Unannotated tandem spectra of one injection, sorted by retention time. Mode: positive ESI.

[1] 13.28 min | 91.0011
[78.9985,24]  [79.9963,8]  [83.9926,2]  [88.0041,100]  [89.0015,29]  [89.0905,2]  [91.0002,5]

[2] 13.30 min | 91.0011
[77.9986,2]  [78.9993,26]  [79.9954,14]  [83.9966,3]  [87.0025,3]  [88.0037,100]  [89.0025,25]

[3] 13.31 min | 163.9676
[78.9505,10]  [96.9632,17]  [113.9612,10]  [119.9789,30]  [121.9619,23]  [122.9413,6]  [123.9612,9]  [139.9683,9]  [140.9536,53]  [142.9553,17]  [151.9657,9]  [153.9564,12]  [154.9581,17]  [158.9631,16]  [163.9678,100]

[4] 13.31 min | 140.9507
[82.0230,5]  [83.9290,7]  [110.9561,8]  [112.9634,8]  [114.9766,8]  [116.9032,6]  [117.9476,7]  [118.9649,4]  [119.9492,6]  [125.9708,6]  [128.9635,11]  [140.9504,100]

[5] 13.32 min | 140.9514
[85.9465,5]  [96.9690,3]  [98.8997,7]  [98.9736,23]  [99.0783,4]  [99.9291,4]  [102.9572,5]  [109.0053,6]  [116.9855,14]  [117.9631,5]  [118.9038,6]  [118.9473,4]  [118.9635,5]  [121.9649,11]  [122.9668,5]  [123.0909,6]  [123.9509,5]  [127.9429,10]  [128.9668,5]  [131.9494,5]  [135.0014,6]  [140.9501,100]

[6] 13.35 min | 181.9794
[90.9469,10]  [96.9666,11]  [98.9781,42]  [106.9398,21]  [116.9848,15]  [117.9532,14]  [122.9669,11]  [128.9467,19]  [139.9259,22]  [139.9647,14]  [140.9542,34]  [141.9217,27]  [141.9569,100]  [157.9764,40]  [159.9500,13]  [159.9718,55]  [160.0747,12]  [166.9607,10]  [169.9540,18]  [170.9779,13]  [177.9689,15]  [178.9915,15]

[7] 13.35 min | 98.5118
[74.9391,8]  [77.9981,13]  [79.0164,17]  [81.8762,5]  [86.0047,23]  [87.0041,100]  [88.0036,45]  [88.0247,19]  [96.0107,32]  [97.0086,33]

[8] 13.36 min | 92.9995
[81.9977,35]  [82.9947,15]  [90.0197,10]  [91.0017,100]

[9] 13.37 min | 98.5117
[77.9969,25]  [83.0038,7]  [87.0035,100]  [88.0021,8]  [90.9459,6]  [95.0297,6]  [96.0079,43]  [97.0093,11]

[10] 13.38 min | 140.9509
[82.0242,6]  [90.9413,6]  [98.0534,7]  [98.9420,5]  [98.9756,12]  [107.9521,4]  [111.9705,4]  [112.9491,5]  [113.9624,13]  [114.9719,6]  [116.9397,5]  [117.9318,7]  [118.0361,5]  [123.9554,4]  [126.9316,4]  [128.9362,4]  [128.9533,4]  [128.9666,6]  [131.9717,4]  [132.9499,5]  [137.9678,7]  [140.9514,100]

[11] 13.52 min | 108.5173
[77.0014,13]  [77.9984,35]  [81.9974,5]  [82.9249,5]  [86.0057,25]  [87.0039,100]  [88.0224,14]  [90.9869,4]  [95.0119,5]  [96.0088,10]  [96.0342,5]  [96.9968,4]  [97.0095,6]  [97.0310,7]  [97.9867,5]  [98.0113,12]  [99.9488,4]  [105.0156,4]  [106.0332,10]

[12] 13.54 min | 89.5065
[77.0010,1]  [77.9981,18]  [82.9959,5]  [86.0070,5]  [87.0036,100]  [87.0640,1]  [88.0049,2]

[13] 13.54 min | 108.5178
[77.0069,10]  [77.9984,85]  [79.0178,8]  [82.9953,8]  [86.0048,17]  [87.0039,100]  [90.9504,4]  [96.0102,52]  [97.0002,7]  [97.0247,10]  [97.9486,6]  [98.0122,5]  [99.9462,10]  [105.0134,3]

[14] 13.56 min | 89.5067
[77.0019,2]  [77.9973,18]  [78.9973,1]  [82.9976,3]  [86.0052,4]  [87.0037,100]  [87.0558,1]

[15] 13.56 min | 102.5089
[77.0504,5]  [79.0180,38]  [80.0192,23]  [88.0234,100]  [97.0319,19]

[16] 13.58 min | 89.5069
[77.0019,1]  [77.9990,24]  [82.9971,4]  [86.0030,1]  [87.0040,100]  [88.0049,4]

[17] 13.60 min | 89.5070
[77.9986,26]  [78.9974,1]  [82.9968,6]  [84.9940,1]  [86.0082,4]  [87.0038,100]  [88.0037,2]

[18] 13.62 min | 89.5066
[77.0024,1]  [77.9985,25]  [78.9995,2]  [82.9971,4]  [86.0070,3]  [86.9806,1]  [87.0038,100]  [88.0039,2]

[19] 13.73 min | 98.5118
[77.9975,16]  [81.0842,5]  [82.9956,14]  [87.0040,100]  [88.0039,7]  [89.9424,6]  [96.0088,14]

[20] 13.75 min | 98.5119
[78.0010,16]  [81.0654,4]  [87.0044,100]  [88.0039,8]  [90.0990,4]  [90.9647,5]  [92.0033,4]  [95.0115,5]  [96.0088,69]  [96.0813,4]  [97.0094,5]

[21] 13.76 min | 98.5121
[77.9980,35]  [82.9954,10]  [87.0042,100]  [89.9612,6]  [92.9547,3]  [96.0092,61]

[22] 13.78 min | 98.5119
[78.0000,26]  [82.9939,8]  [86.0064,10]  [87.0044,100]  [88.0250,8]  [90.9465,7]  [95.9623,7]  [96.0078,37]

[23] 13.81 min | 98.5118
[77.9977,19]  [87.0042,100]  [88.0038,32]  [90.9877,10]  [96.0054,17]

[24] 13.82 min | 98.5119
[77.9997,12]  [78.9967,13]  [79.0155,13]  [87.0032,100]  [88.0218,23]  [89.9607,9]  [96.0068,24]

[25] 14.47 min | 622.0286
[208.9695,9]  [229.9242,8]  [243.9552,11]  [246.9198,6]  [268.9995,8]  [287.9512,9]  [288.9496,9]  [290.9005,9]  [291.9391,12]  [309.9542,10]  [311.0615,10]  [316.9376,9]  [332.9590,6]  [336.9588,13]  [337.1488,12]  [349.9603,7]  [351.9689,15]  [356.9720,9]  [388.0367,7]  [519.7783,9]  [540.9607,12]  [622.0324,100]

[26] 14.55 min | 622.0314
[123.9944,7]  [225.9348,7]  [243.9396,14]  [267.9432,23]  [270.9164,8]  [281.8371,10]  [311.9407,11]  [362.9488,6]  [373.9462,6]  [457.8762,9]  [467.3463,20]  [477.9595,6]  [489.7610,11]  [530.9656,10]  [539.9962,5]  [558.0184,9]  [575.6534,18]  [584.7906,10]  [622.0244,100]

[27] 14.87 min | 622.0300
[230.9265,7]  [232.9268,6]  [243.9248,5]  [246.9219,5]  [251.9471,8]  [263.9126,9]  [270.9470,9]  [289.9519,6]  [329.9579,5]  [332.7447,14]  [364.0167,5]  [395.7290,6]  [478.0082,4]  [496.2411,10]  [509.8106,6]  [539.9985,4]  [546.7038,7]  [552.6123,6]  [573.8108,8]  [592.9320,7]  [602.0335,5]  [622.0309,100]

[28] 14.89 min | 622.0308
[229.9249,11]  [245.9404,11]  [250.9010,11]  [269.9571,11]  [288.9416,6]  [309.9494,6]  [379.1905,12]  [396.3542,8]  [437.9638,8]  [443.8468,7]  [456.3133,11]  [501.0710,10]  [525.8426,8]  [539.9934,21]  [579.6085,7]  [622.0287,100]

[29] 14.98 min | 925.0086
[238.9556,2]  [247.9327,4]  [265.9444,3]  [317.9363,3]  [319.9278,7]  [321.9302,6]  [341.9319,3]  [381.9561,2]  [433.9387,5]  [451.9536,5]  [559.1866,2]  [565.9625,4]  [566.9377,3]  [677.9828,10]  [678.9725,2]  [679.0139,3]  [769.9906,4]  [789.9859,12]  [808.0018,3]  [922.0139,100]  [922.1116,4]  [923.0143,24]

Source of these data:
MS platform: maXis 4G
Run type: pooled QC
Title: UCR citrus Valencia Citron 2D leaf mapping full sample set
